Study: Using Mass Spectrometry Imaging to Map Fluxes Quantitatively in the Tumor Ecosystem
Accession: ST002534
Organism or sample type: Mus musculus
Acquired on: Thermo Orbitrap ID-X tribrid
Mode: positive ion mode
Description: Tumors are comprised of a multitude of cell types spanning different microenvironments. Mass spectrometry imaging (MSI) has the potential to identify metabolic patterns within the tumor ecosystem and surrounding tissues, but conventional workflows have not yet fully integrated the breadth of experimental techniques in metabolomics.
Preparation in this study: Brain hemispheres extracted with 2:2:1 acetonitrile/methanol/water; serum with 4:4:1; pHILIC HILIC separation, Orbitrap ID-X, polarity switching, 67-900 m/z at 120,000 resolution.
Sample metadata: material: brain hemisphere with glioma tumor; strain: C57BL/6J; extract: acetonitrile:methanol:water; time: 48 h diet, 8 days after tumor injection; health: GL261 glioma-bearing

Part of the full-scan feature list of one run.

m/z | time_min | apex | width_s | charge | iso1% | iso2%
80.045 | 9.87 | 3.3e3 | 14 | - | - | -
110.060 | 9.87 | 3.0e3 | 64 | - | - | -
234.077 | 9.87 | 2.8e3 | 20 | - | - | -
130.966 | 9.87 | 2.4e3 | 61 | - | - | -
118.123 | 9.87 | 2.0e3 | 49 | - | - | -
536.885 | 9.87 | 2.0e3 | 16 | - | - | -
173.477 | 9.90 | 1.3e4 | 45 | - | - | -
83.060 | 9.90 | 1.0e4 | 37 | - | - | -
113.107 | 9.90 | 8.5e3 | 29 | - | - | -
132.102 | 9.90 | 5.6e3 | 18 | - | - | -
86.096 | 9.90 | 5.3e3 | 21 | - | - | -
84.081 | 9.90 | 5.1e3 | 14 | - | - | -
145.985 | 9.90 | 4.4e3 | 12 | - | - | -
203.183 | 9.90 | 2.7e3 | 39 | - | - | -
152.107 | 9.90 | 2.3e3 | 16 | - | - | -
112.087 | 9.90 | 2.2e3 | 18 | - | - | -
189.157 | 9.94 | 2.1e4 | 14 | - | - | -
130.086 | 9.94 | 7.9e3 | 22 | - | - | -
100.076 | 9.94 | 6.6e3 | 22 | - | - | -
116.071 | 9.94 | 5.5e3 | 20 | - | - | -
111.055 | 9.94 | 4.9e3 | 45 | - | - | -
714.810 | 9.94 | 4.7e3 | 16 | - | - | -
170.117 | 9.94 | 4.5e3 | 14 | - | - | -
159.113 | 9.94 | 3.2e3 | 84 | - | - | -
672.778 | 9.94 | 3.0e3 | 20 | - | - | -
124.039 | 9.94 | 2.9e3 | 68 | - | - | -
100.039 | 9.94 | 2.4e3 | 23 | - | - | -
111.080 | 9.94 | 2.0e3 | 12 | - | - | -
239.149 | 9.94 | 2.0e3 | 31 | - | - | -
149.060 | 9.94 | 2.0e3 | 33 | - | - | -
614.772 | 9.94 | 1.9e3 | 12 | - | - | -
112.051 | 9.97 | 9.3e3 | 29 | - | - | -
72.081 | 9.97 | 4.9e3 | 8 | - | - | -
212.092 | 10.03 | 3.6e4 | 18 | - | - | -
81.044 | 10.03 | 1.4e4 | 22 | - | - | -
190.107 | 10.03 | 8.3e3 | 53 | - | - | -
155.070 | 10.03 | 2.6e3 | 39 | - | - | -
173.478 | 10.07 | 1.1e4 | 29 | - | - | -
103.075 | 10.07 | 5.8e3 | 18 | - | - | -
87.044 | 10.07 | 5.3e3 | 8 | - | - | -
170.118 | 10.07 | 5.0e3 | 29 | - | - | -
168.069 | 10.07 | 2.0e3 | 22 | - | - | -
79.042 | 10.10 | 5.5e4 | 41 | - | - | -
86.060 | 10.10 | 6.5e3 | 18 | - | - | -
123.080 | 10.10 | 5.8e3 | 23 | - | - | -
81.045 | 10.13 | 5.2e4 | 27 | - | - | -
178.975 | 10.13 | 1.3e4 | 59 | - | - | -
112.050 | 10.13 | 8.1e3 | 10 | - | - | -
130.050 | 10.13 | 4.4e3 | 10 | - | - | -
100.112 | 10.13 | 4.2e3 | 27 | - | - | -
202.924 | 10.13 | 3.5e3 | 59 | - | - | -
86.096 | 10.13 | 3.4e3 | 10 | - | - | -
530.903 | 10.13 | 2.4e3 | 59 | - | - | -
436.847 | 10.13 | 2.2e3 | 59 | - | - | -
87.044 | 10.17 | 6.9e3 | 16 | - | - | -
111.092 | 10.17 | 5.1e3 | 37 | - | - | -
397.993 | 10.17 | 3.4e3 | 55 | - | - | -
134.081 | 10.17 | 2.1e3 | 16 | - | - | -
352.928 | 10.20 | 3.9e4 | 12 | - | - | -
74.096 | 10.20 | 3.2e4 | 18 | - | - | -
202.177 | 10.20 | 2.3e3 | 29 | - | - | -
86.060 | 10.23 | 1.1e4 | 20 | - | - | -
184.073 | 10.23 | 4.9e3 | 18 | - | - | -
191.139 | 10.23 | 3.8e3 | 10 | - | - | -
112.076 | 10.23 | 2.8e3 | 59 | - | - | -
629.838 | 10.23 | 2.3e3 | 14 | - | - | -
115.087 | 10.26 | 9.5e3 | 43 | - | - | -
112.051 | 10.26 | 8.2e3 | 8 | - | - | -
634.794 | 10.26 | 6.5e3 | 216 | - | - | -
118.065 | 10.26 | 4.0e3 | 68 | - | - | -
145.985 | 10.26 | 3.7e3 | 12 | - | - | -
148.060 | 10.26 | 3.7e3 | 18 | - | - | -
152.082 | 10.26 | 3.4e3 | 22 | - | - | -
317.015 | 10.26 | 2.3e3 | 12 | - | - | -
114.091 | 10.30 | 8.5e3 | 8 | - | - | -
158.154 | 10.30 | 8.1e3 | 27 | - | - | -
100.112 | 10.30 | 7.2e3 | 12 | - | - | -
116.071 | 10.30 | 7.1e3 | 14 | - | - | -
131.118 | 10.30 | 6.6e3 | 10 | - | - | -
89.060 | 10.30 | 5.8e3 | 12 | - | - | -
103.075 | 10.30 | 5.7e3 | 10 | - | - | -
130.050 | 10.30 | 4.6e3 | 25 | - | - | -
86.096 | 10.30 | 4.3e3 | 12 | - | - | -
84.044 | 10.30 | 3.6e3 | 18 | - | - | -
144.065 | 10.30 | 3.1e3 | 37 | - | - | -
106.053 | 10.30 | 2.9e3 | 39 | - | - | -
125.107 | 10.30 | 2.9e3 | 10 | - | - | -
552.885 | 10.30 | 2.4e3 | 41 | - | - | -
98.984 | 10.33 | 3.6e4 | 137 | - | - | -
750.791 | 10.33 | 1.1e4 | 173 | - | - | -
95.060 | 10.33 | 6.7e3 | 31 | - | - | -
191.091 | 10.33 | 5.1e3 | 78 | - | - | -
199.987 | 10.33 | 4.7e3 | 86 | - | - | -
188.070 | 10.33 | 4.1e3 | 14 | - | - | -
116.002 | 10.33 | 3.7e3 | 41 | - | - | -
141.139 | 10.33 | 2.5e3 | 61 | - | - | -
352.928 | 10.36 | 4.3e4 | 27 | - | - | -
212.092 | 10.36 | 4.3e4 | 18 | - | - | -
550.881 | 10.36 | 4.3e4 | 285 | - | - | -
74.096 | 10.36 | 4.0e4 | 22 | 1 | 12 | -
